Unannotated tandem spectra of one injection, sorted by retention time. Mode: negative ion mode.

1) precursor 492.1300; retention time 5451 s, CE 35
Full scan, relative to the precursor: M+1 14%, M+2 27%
456.222(100)
454.186(52)
455.252(28)
473.438(5)
474.312(3)

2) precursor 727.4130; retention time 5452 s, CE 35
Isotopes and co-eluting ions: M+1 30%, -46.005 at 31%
682.311(100)
681.089(18)
331.311(6)
696.273(6)
585.478(5)
600.629(5)
721.855(5)
432.419(4)
709.565(4)
397.811(4)
592.792(4)
681.692(4)

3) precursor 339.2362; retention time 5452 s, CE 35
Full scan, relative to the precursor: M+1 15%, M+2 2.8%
321.234(100)
323.227(40)
182.939(27)
184.035(5)
311.323(4)
303.093(4)
198.106(3)
245.236(3)

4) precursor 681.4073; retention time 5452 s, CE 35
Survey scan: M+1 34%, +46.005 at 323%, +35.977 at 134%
397.114(100)
415.245(24)
627.034(7)
235.101(7)
287.106(6)
608.565(5)
657.581(5)
662.462(4)
252.947(4)
623.358(4)
663.344(4)
603.918(4)
635.253(3)
600.558(3)

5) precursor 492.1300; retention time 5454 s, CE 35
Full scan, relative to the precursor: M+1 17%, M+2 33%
456.261(100)
454.281(50)
455.524(22)

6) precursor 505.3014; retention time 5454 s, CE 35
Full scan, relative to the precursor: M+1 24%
255.245(100)
249.102(35)
469.208(26)
487.531(23)
470.277(17)
459.476(8)
267.052(8)
468.220(7)
230.975(4)
445.151(3)
280.347(3)

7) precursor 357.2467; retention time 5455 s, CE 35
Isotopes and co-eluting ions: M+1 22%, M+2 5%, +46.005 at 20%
339.297(100)
341.318(25)
313.213(7)
257.126(6)
229.245(5)
285.169(5)
323.312(5)
297.216(5)
315.267(4)
338.308(4)
299.269(4)
255.159(4)

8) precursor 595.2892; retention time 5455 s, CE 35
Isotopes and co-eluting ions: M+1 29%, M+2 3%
315.138(100)
241.101(44)
503.331(24)
222.979(24)
279.226(16)
560.380(11)
280.230(10)
316.115(9)
577.940(7)
552.170(7)
504.481(6)
578.914(6)
333.316(5)
354.093(5)
559.712(5)
259.137(4)
558.082(4)
362.442(3)
382.906(3)

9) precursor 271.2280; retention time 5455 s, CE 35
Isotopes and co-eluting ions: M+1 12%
253.292(100)
225.141(54)
227.154(18)
209.034(15)
235.241(14)
255.256(8)
251.109(6)
210.760(5)
213.153(3)

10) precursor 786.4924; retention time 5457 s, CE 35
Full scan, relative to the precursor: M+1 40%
295.354(100)
311.205(54)
508.374(38)
456.335(37)
457.291(18)
296.367(17)
699.554(14)
277.349(13)
509.405(12)
455.283(8)
492.360(8)
750.934(7)
312.331(7)
454.161(6)
493.324(6)
751.762(4)
419.221(4)
749.780(4)
474.290(3)

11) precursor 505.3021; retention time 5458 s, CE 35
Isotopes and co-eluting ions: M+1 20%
255.318(100)
249.067(45)
487.305(22)
267.070(20)
469.251(14)
470.134(13)
230.954(8)
459.217(7)
205.016(6)
432.899(4)
445.322(4)
468.163(4)
401.342(3)
460.389(3)

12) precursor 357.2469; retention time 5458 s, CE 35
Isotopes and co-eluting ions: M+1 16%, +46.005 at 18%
339.255(100)
341.358(21)
243.248(7)
313.360(6)
315.156(4)
271.323(4)
340.133(4)
297.250(4)
215.089(4)
323.252(4)
285.192(3)
321.388(3)
263.277(3)

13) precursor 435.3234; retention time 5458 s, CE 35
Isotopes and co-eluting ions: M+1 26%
173.077(100)
417.466(19)
416.698(9)
130.958(8)
389.030(7)
355.432(6)
393.453(5)
353.126(5)
361.406(4)
237.745(3)

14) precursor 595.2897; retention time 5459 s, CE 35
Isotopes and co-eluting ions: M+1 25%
315.180(100)
241.159(44)
279.334(36)
333.096(20)
223.067(18)
503.289(12)
552.519(11)
316.196(11)
532.237(9)
549.504(9)
559.968(8)
577.519(7)
550.451(5)
564.555(5)
392.459(5)
551.879(5)
523.884(4)
541.099(4)
267.258(3)
579.545(3)
578.420(3)

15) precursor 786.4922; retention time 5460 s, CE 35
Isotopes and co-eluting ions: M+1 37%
295.276(100)
311.337(31)
456.250(22)
457.129(16)
508.427(16)
296.350(14)
699.568(8)
329.370(7)
492.466(7)
455.430(6)
509.395(5)
749.677(4)
490.024(4)
293.249(4)
474.205(4)
741.074(3)

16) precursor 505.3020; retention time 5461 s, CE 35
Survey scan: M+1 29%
255.207(100)
249.116(28)
487.356(18)
470.051(11)
469.259(9)
267.168(8)
468.168(8)
231.099(7)
279.347(5)
459.129(4)
317.093(3)

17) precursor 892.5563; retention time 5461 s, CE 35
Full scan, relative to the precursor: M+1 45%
832.584(100)
761.572(15)
846.005(3)

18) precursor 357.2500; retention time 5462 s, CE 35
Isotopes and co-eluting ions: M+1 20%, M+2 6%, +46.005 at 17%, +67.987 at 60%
339.306(100)
341.295(29)
271.124(6)
257.250(6)
229.245(5)
263.119(4)
323.319(4)
215.079(4)
311.303(4)
171.032(3)
285.289(3)
243.236(3)
184.986(3)

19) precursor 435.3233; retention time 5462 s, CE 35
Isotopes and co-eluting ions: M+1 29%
173.099(100)
417.172(43)
391.472(20)
131.115(8)
375.379(7)
355.680(4)
361.305(4)
421.297(4)
419.923(4)
397.918(3)
389.186(3)

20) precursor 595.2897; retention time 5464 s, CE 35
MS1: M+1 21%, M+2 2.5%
315.118(100)
241.114(83)
279.263(52)
222.987(34)
503.412(31)
531.170(26)
333.182(16)
577.441(12)
576.376(12)
527.467(11)
578.403(10)
533.136(8)
541.219(8)
557.770(7)
433.244(7)
260.170(7)
559.336(7)
548.965(6)
478.676(6)
340.337(6)
558.557(6)
466.539(6)

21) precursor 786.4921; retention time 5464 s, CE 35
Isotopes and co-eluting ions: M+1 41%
295.265(100)
311.294(46)
456.251(35)
508.314(27)
296.225(21)
457.180(19)
329.269(13)
492.273(10)
749.533(9)
751.651(8)
455.430(7)
699.512(7)
312.284(6)
509.561(6)
419.057(4)

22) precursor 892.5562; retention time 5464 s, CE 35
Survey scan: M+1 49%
832.452(100)
761.557(8)

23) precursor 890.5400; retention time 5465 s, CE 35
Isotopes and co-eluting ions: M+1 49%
830.541(100)
759.365(12)
852.519(8)
854.046(5)
736.883(4)
272.899(3)

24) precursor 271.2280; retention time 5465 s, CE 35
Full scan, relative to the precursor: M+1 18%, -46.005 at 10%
253.232(100)
225.265(72)
227.202(33)
235.100(30)
184.991(10)
255.178(10)
199.170(8)
251.089(7)
141.025(6)
235.856(6)
197.213(5)
133.023(5)
211.079(5)
215.217(4)

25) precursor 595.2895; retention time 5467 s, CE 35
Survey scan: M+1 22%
315.166(100)
241.086(94)
223.133(44)
279.182(42)
576.396(32)
503.557(27)
577.359(22)
557.010(20)
332.996(20)
531.115(16)
551.329(14)
259.157(10)
390.280(10)
370.964(7)
314.210(6)
532.558(5)
397.331(4)
549.153(4)
340.102(4)
228.982(4)
170.991(3)
565.558(3)

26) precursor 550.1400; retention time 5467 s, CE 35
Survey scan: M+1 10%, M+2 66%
454.222(100)
219.882(65)
514.237(47)
201.878(21)
531.334(20)
532.296(11)
517.680(7)
504.185(6)
447.129(5)
461.431(5)
492.326(4)
377.128(4)
545.107(4)
413.281(4)
532.957(4)
506.156(3)
236.029(3)
493.536(3)

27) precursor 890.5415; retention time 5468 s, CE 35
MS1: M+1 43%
830.513(100)
759.599(16)
844.650(4)
854.350(3)
871.657(3)

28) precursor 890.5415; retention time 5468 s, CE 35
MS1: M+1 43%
832.441(100)
761.501(6)
846.621(4)

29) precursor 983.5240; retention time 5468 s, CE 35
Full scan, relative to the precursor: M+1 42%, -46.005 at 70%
830.389(100)
924.932(97)
937.357(88)
946.958(76)
895.569(66)
765.322(57)
527.915(54)
966.013(47)
923.141(47)
537.723(37)
849.578(22)
398.292(20)
649.279(18)

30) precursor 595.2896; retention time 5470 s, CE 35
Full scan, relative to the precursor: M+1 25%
315.034(100)
241.076(65)
223.087(31)
576.421(30)
279.322(24)
577.419(23)
551.305(19)
531.147(18)
503.370(15)
333.115(11)
390.353(8)
556.528(6)
558.955(5)
548.592(5)
549.231(4)

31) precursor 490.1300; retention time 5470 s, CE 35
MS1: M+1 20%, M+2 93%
454.163(100)

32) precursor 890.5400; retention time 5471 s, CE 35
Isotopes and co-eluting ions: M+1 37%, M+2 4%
830.571(100)
759.528(5)
854.502(5)
844.613(3)
580.013(3)

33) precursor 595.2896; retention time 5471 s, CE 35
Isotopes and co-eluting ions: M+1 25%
315.184(100)
241.088(72)
279.297(28)
223.097(26)
333.220(25)
316.056(18)
577.333(14)
578.303(12)
503.108(9)
399.248(9)
504.374(9)
242.056(9)
550.488(7)
560.005(6)
280.346(6)
551.360(6)
552.398(5)
532.149(5)
557.582(5)
579.233(5)
224.010(4)
533.895(4)

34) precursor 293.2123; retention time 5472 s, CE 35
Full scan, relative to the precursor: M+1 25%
185.158(100)
197.170(43)
275.184(33)
249.307(17)
209.185(10)
141.114(8)
149.006(6)
96.871(5)
124.961(4)
223.075(4)
244.872(4)
237.056(3)

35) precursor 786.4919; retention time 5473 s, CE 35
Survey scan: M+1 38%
295.335(100)
456.223(91)
311.258(60)
508.370(34)
454.277(24)
455.198(23)
750.665(13)
277.326(12)
699.454(10)
749.772(7)
329.349(7)
492.317(6)
740.131(6)
312.269(4)
767.998(4)
441.275(3)

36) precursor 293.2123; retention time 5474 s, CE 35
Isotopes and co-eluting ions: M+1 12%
185.052(100)
197.201(48)
275.211(29)
249.245(16)
149.065(10)
209.118(8)
125.157(7)
257.270(4)

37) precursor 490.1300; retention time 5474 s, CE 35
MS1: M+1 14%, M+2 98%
454.221(100)

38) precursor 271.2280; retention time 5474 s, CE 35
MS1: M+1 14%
253.211(100)
227.209(28)
235.241(11)
229.195(9)
255.310(8)
172.867(6)
197.177(4)
209.226(4)
211.173(4)

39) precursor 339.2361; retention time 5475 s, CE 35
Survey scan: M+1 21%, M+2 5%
321.308(100)
323.257(37)
183.055(29)
311.313(7)
295.344(7)
184.006(5)
303.284(5)
275.271(4)
245.301(3)

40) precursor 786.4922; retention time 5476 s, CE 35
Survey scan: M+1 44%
295.318(100)
456.193(74)
311.362(44)
454.378(25)
455.182(18)
508.394(16)
750.422(10)
277.293(9)
699.519(9)
492.454(7)
293.332(6)
441.405(5)
329.365(5)
490.435(4)
749.400(4)
491.317(3)
740.256(3)

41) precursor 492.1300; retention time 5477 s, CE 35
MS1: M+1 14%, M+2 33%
456.188(100)
454.186(36)
255.241(8)
473.502(4)

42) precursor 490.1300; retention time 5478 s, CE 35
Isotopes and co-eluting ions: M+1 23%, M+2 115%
454.242(100)
452.284(5)

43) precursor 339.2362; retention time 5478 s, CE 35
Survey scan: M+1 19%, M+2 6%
321.295(100)
323.318(36)
183.047(28)
184.113(12)
196.809(7)
322.182(4)

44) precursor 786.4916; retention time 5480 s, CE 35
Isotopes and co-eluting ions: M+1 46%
295.242(100)
456.238(68)
311.281(57)
454.165(29)
508.242(20)
750.403(19)
492.328(15)
277.309(14)
455.199(14)
293.338(8)
329.300(8)
474.385(7)
748.672(6)
699.770(5)
491.676(5)
327.396(4)
729.520(3)

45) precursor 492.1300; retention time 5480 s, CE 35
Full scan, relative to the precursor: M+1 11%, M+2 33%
456.307(100)
454.144(49)
455.180(21)

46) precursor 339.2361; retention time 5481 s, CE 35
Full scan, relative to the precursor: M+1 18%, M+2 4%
321.242(100)
323.345(35)
183.045(25)
295.204(10)
271.316(8)
183.975(7)
239.036(5)
197.111(3)
311.373(3)
322.109(3)

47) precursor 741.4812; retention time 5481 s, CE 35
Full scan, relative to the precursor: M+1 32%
309.291(100)
695.182(70)
689.436(50)
664.568(45)
464.680(38)
621.624(37)
643.920(35)
722.850(34)
703.219(26)
681.633(25)
695.859(21)
405.787(20)
679.104(19)
723.606(14)
677.470(14)
629.591(14)
580.236(13)
657.568(13)
558.106(11)
712.725(10)
411.323(10)
725.967(10)

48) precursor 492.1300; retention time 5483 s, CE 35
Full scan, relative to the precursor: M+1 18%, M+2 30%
456.238(100)
454.158(52)
455.393(17)
255.292(12)

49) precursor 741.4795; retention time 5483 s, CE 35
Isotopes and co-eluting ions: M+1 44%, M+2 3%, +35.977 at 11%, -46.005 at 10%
695.342(100)
309.354(99)
705.278(56)
719.424(47)
724.072(31)
447.277(28)
549.442(24)
255.144(21)
291.142(19)
459.371(18)
697.480(18)
621.558(15)
676.621(15)
414.927(14)
383.455(14)
325.299(13)
603.736(12)
518.787(12)
656.948(11)
631.159(10)
694.442(10)
357.211(9)

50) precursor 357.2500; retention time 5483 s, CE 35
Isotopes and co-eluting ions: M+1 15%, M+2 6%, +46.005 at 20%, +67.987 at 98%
339.277(100)
341.360(24)
285.324(7)
313.300(6)
297.206(5)
323.303(5)
271.243(5)
229.174(4)
243.230(4)
321.285(4)
255.050(3)
263.157(3)

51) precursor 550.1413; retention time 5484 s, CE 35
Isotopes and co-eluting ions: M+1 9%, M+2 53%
454.235(100)
219.892(65)
201.881(18)
512.348(16)
513.564(14)
514.438(13)
485.056(6)
178.865(4)
503.656(4)
435.363(4)
400.361(4)
460.425(4)
336.984(4)
520.930(3)
531.437(3)

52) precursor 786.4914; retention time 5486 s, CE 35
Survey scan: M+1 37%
295.273(100)
456.285(78)
311.288(67)
457.227(55)
508.283(20)
699.438(20)
312.375(16)
277.186(15)
492.436(12)
749.618(12)
751.704(11)
329.289(10)
509.288(8)
700.596(7)
493.422(5)
279.272(4)
454.423(4)
750.905(3)

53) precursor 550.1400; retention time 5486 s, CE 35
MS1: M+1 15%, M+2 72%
454.241(100)
219.894(56)
531.826(21)
503.719(14)
514.256(14)
505.519(12)
201.913(10)
506.339(6)
478.150(5)
323.208(4)
392.276(3)
394.180(3)

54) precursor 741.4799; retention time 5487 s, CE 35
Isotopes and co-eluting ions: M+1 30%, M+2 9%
309.285(100)
695.328(49)
291.182(36)
329.179(30)
690.693(23)
405.282(15)
603.235(14)
661.741(14)
489.881(13)
723.353(12)
683.157(11)
722.705(10)
698.092(10)
655.832(10)
677.631(10)
713.363(10)
383.197(10)
597.550(9)
341.233(7)
391.143(7)
697.111(7)
696.215(6)

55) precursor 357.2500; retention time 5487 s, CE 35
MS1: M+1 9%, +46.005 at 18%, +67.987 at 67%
339.363(100)
341.309(19)
323.386(8)
215.227(7)
285.300(7)
271.285(6)
297.243(5)
243.133(5)
310.334(5)
199.094(4)
299.224(4)
315.150(4)
273.277(4)
263.244(3)

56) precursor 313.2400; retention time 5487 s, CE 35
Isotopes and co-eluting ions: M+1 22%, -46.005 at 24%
295.200(100)
197.233(12)
249.228(10)
213.164(8)
277.075(6)
183.224(6)
241.052(4)
233.182(4)
255.102(4)
171.922(4)
115.045(3)

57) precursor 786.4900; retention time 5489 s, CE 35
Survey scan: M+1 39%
456.211(100)
295.273(65)
311.318(54)
457.241(50)
277.326(18)
699.412(17)
508.246(17)
329.336(15)
455.272(13)
454.412(10)
751.518(9)
524.366(8)
312.388(7)
490.211(6)
441.273(6)
700.388(6)
749.488(6)
293.091(5)
330.384(5)
294.247(5)
327.229(5)
743.554(4)

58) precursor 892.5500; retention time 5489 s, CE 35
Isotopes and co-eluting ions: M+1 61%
832.723(100)
832.085(39)
761.414(24)
854.476(5)

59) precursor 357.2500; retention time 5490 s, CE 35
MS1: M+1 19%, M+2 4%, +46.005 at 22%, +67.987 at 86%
339.361(100)
341.248(27)
323.371(8)
299.341(6)
285.328(6)
257.131(6)
171.087(4)
321.239(4)
241.242(4)
315.117(3)
214.984(3)
313.320(3)
229.206(3)
187.188(3)

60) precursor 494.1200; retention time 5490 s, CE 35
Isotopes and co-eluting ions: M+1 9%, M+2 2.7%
458.303(100)
456.256(94)
457.165(21)
475.358(12)
476.183(5)
479.464(4)
459.177(3)

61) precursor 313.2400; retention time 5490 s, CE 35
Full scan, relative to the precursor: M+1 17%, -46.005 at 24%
251.270(100)
269.213(67)
297.222(28)
185.020(27)
294.784(27)
277.156(21)
267.187(13)
241.260(8)
293.257(7)
233.224(6)
249.247(6)
256.962(6)
213.187(6)
298.111(5)
268.105(5)
183.114(4)
171.965(4)
219.173(4)
139.149(3)
113.040(3)
227.282(3)

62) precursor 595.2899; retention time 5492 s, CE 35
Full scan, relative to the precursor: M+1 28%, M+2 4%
315.142(100)
279.329(59)
240.973(38)
222.974(29)
576.628(15)
503.456(15)
531.100(14)
559.170(7)
577.650(7)
259.100(6)
333.069(5)
541.388(5)
339.254(5)
505.889(4)
566.277(4)
287.895(3)
549.395(3)
547.123(3)
558.428(3)

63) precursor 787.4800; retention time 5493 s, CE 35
456.297(100)
457.255(61)
295.278(46)
311.325(30)
751.607(15)
749.584(9)
699.570(8)
508.344(8)
296.298(8)
750.635(6)
277.291(6)
279.251(5)
293.185(5)
748.617(5)
740.990(4)

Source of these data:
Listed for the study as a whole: food metagenome, blank sample
MS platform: LTQ-FT (Thermo Fisher Scientific)
This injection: organism: food metagenome; food: Tofu
Project: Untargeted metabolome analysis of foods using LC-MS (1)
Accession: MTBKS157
